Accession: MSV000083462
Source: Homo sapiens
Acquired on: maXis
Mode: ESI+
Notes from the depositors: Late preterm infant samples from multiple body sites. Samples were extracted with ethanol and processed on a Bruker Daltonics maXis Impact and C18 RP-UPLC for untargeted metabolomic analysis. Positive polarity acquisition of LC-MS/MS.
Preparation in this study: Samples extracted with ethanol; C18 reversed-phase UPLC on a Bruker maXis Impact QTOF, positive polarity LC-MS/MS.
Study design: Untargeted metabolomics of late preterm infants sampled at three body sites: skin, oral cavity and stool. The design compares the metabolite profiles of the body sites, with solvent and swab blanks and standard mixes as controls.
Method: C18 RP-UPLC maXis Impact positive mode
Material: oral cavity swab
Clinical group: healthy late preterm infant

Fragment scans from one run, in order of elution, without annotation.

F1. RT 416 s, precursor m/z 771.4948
771.4858 999
133.0898 153
247.2122 101
89.0629 84
768.9827 83
291.2401 78
768.4776 77
177.1165 76
769.4927 52
144.0814 45
166.0944 44
451.2423 38
165.0946 30
407.2140 30
121.0683 30
188.1091 29
124.0847 28
495.2704 26
221.1447 23
147.0846 19
292.2434 18
248.2172 18

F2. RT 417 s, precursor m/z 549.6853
133.0898 999
89.0629 757
121.0685 637
247.2128 626
451.2425 566
177.1171 456
495.2726 401
407.2160 351
144.0811 268
124.0833 244
147.0832 233
291.2382 230
146.0974 218
337.2141 213
102.0710 212
539.2997 194
165.0952 192
166.0961 190
337.1132 186
547.3868 174
408.2215 174
525.3047 169

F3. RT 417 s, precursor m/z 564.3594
561.4124 999
561.5045 988
133.0894 850
89.0627 659
247.2121 601
121.0687 514
562.4162 456
177.1170 456
451.2425 455
562.5073 449
144.0817 419
407.2129 374
291.2395 314
165.0954 249
102.0703 242
147.0837 236
495.2706 232
149.0632 229
166.0948 193
251.0851 150
149.1001 147
163.0797 145

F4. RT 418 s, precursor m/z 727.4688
727.4636 999
133.0907 142
247.2140 89
724.4554 85
724.9570 83
89.0634 82
177.1180 73
291.2426 68
144.0820 41
725.4612 39
121.0691 38
166.0963 33
407.2185 32
451.2465 29
165.0976 26
495.2724 24
102.0717 20
188.1100 20
147.0857 20
221.1460 19
124.0855 19
155.1048 18

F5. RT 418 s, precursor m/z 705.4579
705.4493 999
365.1486 281
133.0905 118
702.4395 93
247.2145 76
702.9447 68
89.0632 64
177.1183 64
291.2421 60
366.1519 50
144.0820 34
703.4476 33
121.0691 33
451.2457 27
407.2197 26
165.0964 24
166.0958 24
147.0857 22
124.0857 19
495.2737 19
188.1096 17
102.0717 16

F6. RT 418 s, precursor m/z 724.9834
133.0908 999
247.2142 569
177.1189 545
89.0634 469
291.2419 462
166.0961 249
144.0815 246
121.0693 245
451.2460 217
407.2179 202
495.2739 168
221.1466 166
165.0963 158
147.0848 154
188.1095 147
124.0860 119
87.0472 113
102.0713 111
248.2169 109
155.1049 104
365.1467 100
210.1250 98

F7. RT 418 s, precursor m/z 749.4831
749.4772 999
133.0903 134
247.2139 84
746.4675 82
746.9734 78
89.0634 75
291.2423 73
177.1186 68
144.0828 47
166.0965 45
747.4743 43
451.2461 33
407.2193 33
121.0690 30
188.1091 24
495.2726 22
221.1457 22
165.0963 21
124.0853 19
147.0864 18
248.2179 17
102.0719 17

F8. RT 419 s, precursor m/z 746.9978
133.0905 999
247.2139 619
291.2415 560
177.1182 517
89.0636 509
166.0958 316
144.0821 315
451.2477 242
121.0691 220
165.0974 216
407.2198 189
147.0858 157
188.1093 151
483.3853 142
495.2741 128
221.1471 126
175.1026 126
248.2168 119
210.1256 118
149.1012 118
87.0475 112
124.0852 111

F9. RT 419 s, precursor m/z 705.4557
705.4512 999
365.1496 179
133.0908 105
702.4417 97
702.9441 77
247.2148 70
89.0636 57
291.2429 53
177.1185 52
144.0828 41
703.4470 36
166.0967 34
366.1532 31
407.2192 29
451.2478 29
121.0696 27
165.0965 23
147.0865 20
495.2733 19
188.1101 19
124.0854 18
221.1470 15

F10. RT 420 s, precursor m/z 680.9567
365.1502 999
133.0909 512
337.1169 399
247.2154 363
89.0638 310
177.1189 281
291.2425 253
366.1541 237
144.0828 181
166.0970 162
451.2469 144
495.2743 122
121.0692 115
407.2191 111
147.0856 95
188.1100 91
165.0972 88
221.1465 86
124.0855 83
248.2188 74
102.0715 72
338.1209 68

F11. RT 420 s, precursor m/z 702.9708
133.0912 999
365.1490 731
247.2145 702
89.0635 548
291.2429 542
177.1189 533
144.0825 365
166.0971 279
451.2482 259
121.0690 245
407.2199 220
495.2756 185
188.1103 178
165.0973 170
147.0861 159
124.0857 153
221.1457 152
102.0718 130
248.2193 121
292.2458 98
87.0481 97
210.1246 95

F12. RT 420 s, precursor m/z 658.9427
133.0911 999
247.2147 758
89.0635 641
291.2424 492
177.1185 471
121.0694 338
166.0970 303
144.0827 284
407.2182 242
451.2474 240
165.0964 215
147.0860 211
495.2744 211
221.1469 158
124.0861 143
188.1096 122
102.0719 119
87.0478 109
292.2465 106
149.1014 97
248.2193 97
363.1927 91

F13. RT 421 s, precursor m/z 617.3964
617.3925 999
614.3832 133
614.8856 91
133.0905 90
247.2141 64
89.0636 54
540.0237 50
615.3867 47
177.1178 40
121.0687 38
291.2420 37
144.0820 30
451.2464 26
407.2180 25
166.0968 20
165.0963 16
478.0060 16
495.2713 16
147.0859 16
615.8881 15
124.0863 14
558.0335 14

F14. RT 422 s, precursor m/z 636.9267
133.0906 999
247.2139 816
89.0633 669
177.1184 528
291.2418 512
121.0691 457
144.0819 369
451.2448 328
166.0968 319
407.2171 312
165.0971 244
495.2722 213
147.0857 212
188.1104 210
221.1463 194
124.0845 155
87.0470 148
248.2172 146
149.1022 143
102.0719 118
363.1889 114
337.1151 106

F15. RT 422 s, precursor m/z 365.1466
365.1465 999
243.1055 108
105.0351 68
215.0278 31
197.0176 27
293.1704 26

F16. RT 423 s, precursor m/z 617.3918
617.3894 999
614.3799 138
540.0224 102
614.8837 87
133.0901 87
247.2124 62
615.3832 52
177.1171 40
89.0631 39
121.0679 35
478.0037 35
558.0330 32
291.2391 31
451.2439 27
165.0957 23
407.2172 22
144.0810 18
495.2721 18
166.0950 18
393.9845 18
476.0070 17
455.9969 17

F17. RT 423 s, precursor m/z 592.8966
133.0901 999
247.2132 685
89.0628 647
121.0683 542
177.1170 519
291.2403 477
407.2163 354
451.2450 340
144.0812 332
166.0955 219
147.0848 200
165.0956 186
188.1084 184
495.2710 184
292.2440 159
85.1044 134
589.4055 128
124.0852 127
149.1010 126
590.4139 126
248.2154 121
363.1887 104

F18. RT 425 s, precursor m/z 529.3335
529.3329 999
526.3240 136
526.8251 114
527.3292 79
133.0895 75
247.2108 71
121.0676 61
89.0634 61
177.1185 32
407.2178 27
495.2724 26
233.0796 23
147.0850 23
451.2444 22
166.0952 18
291.2399 18
165.0940 17
243.1277 17
363.1816 17
496.2707 15
93.0730 15
248.2156 15

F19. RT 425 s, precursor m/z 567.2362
567.2357 999
347.1192 214
445.1962 147
133.0890 53
89.0624 41
348.1237 36
177.1167 35
446.1994 35
247.2139 28
121.0680 28
233.0824 25
451.2410 21
407.2159 21
291.2411 21
564.3785 18
563.8767 14
564.3383 13
495.2679 12
221.1436 12
147.0854 11
564.6758 11
166.0948 11

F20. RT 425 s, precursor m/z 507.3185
507.3194 999
504.8094 172
504.3110 171
133.0892 98
505.3098 94
247.2129 89
89.0624 75
121.0683 68
149.0604 45
451.2338 35
144.0777 34
407.2180 30
147.0820 28
505.8177 26
177.1175 26
353.2100 21
371.2169 21
363.1901 21
391.0962 21
87.0456 18
105.0402 18
149.1002 17

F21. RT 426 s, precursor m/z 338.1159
338.1169 999
105.0345 285
215.0294 207
163.0791 155
81.0746 144

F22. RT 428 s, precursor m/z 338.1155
338.1160 999
105.0360 329
91.0547 249
249.0508 211

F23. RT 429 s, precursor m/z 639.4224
639.4227 999
133.0890 35
89.0623 21
177.1180 17
247.2101 11
636.3937 10
636.8936 10
337.1179 9
144.0784 8
188.1095 7
637.3973 7
291.2351 7
451.2430 6
443.3607 6
495.2675 6
85.1021 6
407.2157 6
121.0648 5

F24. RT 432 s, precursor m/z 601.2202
601.2207 999
381.1042 259
233.0839 225
382.1068 59
479.1789 40
365.1454 24
234.0888 23
133.0892 22
480.1857 18
261.1147 17
163.0794 16
89.0631 16
177.1148 8
105.0350 8
149.0628 8
599.3668 8

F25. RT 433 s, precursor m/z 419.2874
419.2871 999
415.1931 45
163.0577 34
293.1474 24
235.0430 24
417.2569 23
169.0169 22
207.0428 19
133.0863 18
371.2237 17
142.0631 17
171.0675 17
333.1722 15
89.0613 14
301.1463 14
141.0233 13
397.1839 13
180.9984 13

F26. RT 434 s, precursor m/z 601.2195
601.2197 999
381.1035 200
233.0844 176
479.1806 128
382.1076 42
480.1854 37
365.1460 24
133.0890 18
234.0866 18
89.0628 17
261.1155 14
163.0790 13
421.1373 12
599.3694 10
105.0363 10
149.0623 9
177.1169 9
261.2257 8
383.1089 7
481.1835 6

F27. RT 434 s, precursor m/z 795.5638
795.5655 999
793.5449 24
133.0885 10
89.0633 8
177.1154 8
793.9885 6
792.6139 6

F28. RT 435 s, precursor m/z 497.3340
497.3326 999
494.3225 202
494.8248 159
433.2041 102
133.0887 99
495.3268 93
89.0622 63
177.1152 46
415.1946 45
144.0798 33
451.2156 32
251.0807 29
472.3048 22
375.2068 21
233.0771 21
277.1043 19
333.1974 19
166.0950 19
146.0973 16
221.1482 16
241.2191 15
267.0653 14

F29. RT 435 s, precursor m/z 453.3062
453.3037 999
450.2950 345
450.7971 325
89.0621 114
133.0884 114
451.3039 94
177.1168 52
251.0623 47
251.0830 44
207.0581 42
428.2843 38
277.1002 35
233.0755 32
428.7800 32
85.1050 29
218.1069 27
205.0510 25
105.0363 25
144.0766 24
289.1731 24
87.0469 22
409.1868 21

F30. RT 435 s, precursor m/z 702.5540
133.0889 999
177.1163 454
89.0622 406
702.5549 364
685.5233 230
221.1428 140
365.1421 128
686.5299 106
117.0939 84
503.3193 84
134.0927 78
85.1033 69
385.1880 69
183.2135 66
271.2693 63
113.1353 62
315.2968 61
131.0734 58
127.1514 57
265.1716 56
111.1203 54
87.0475 46
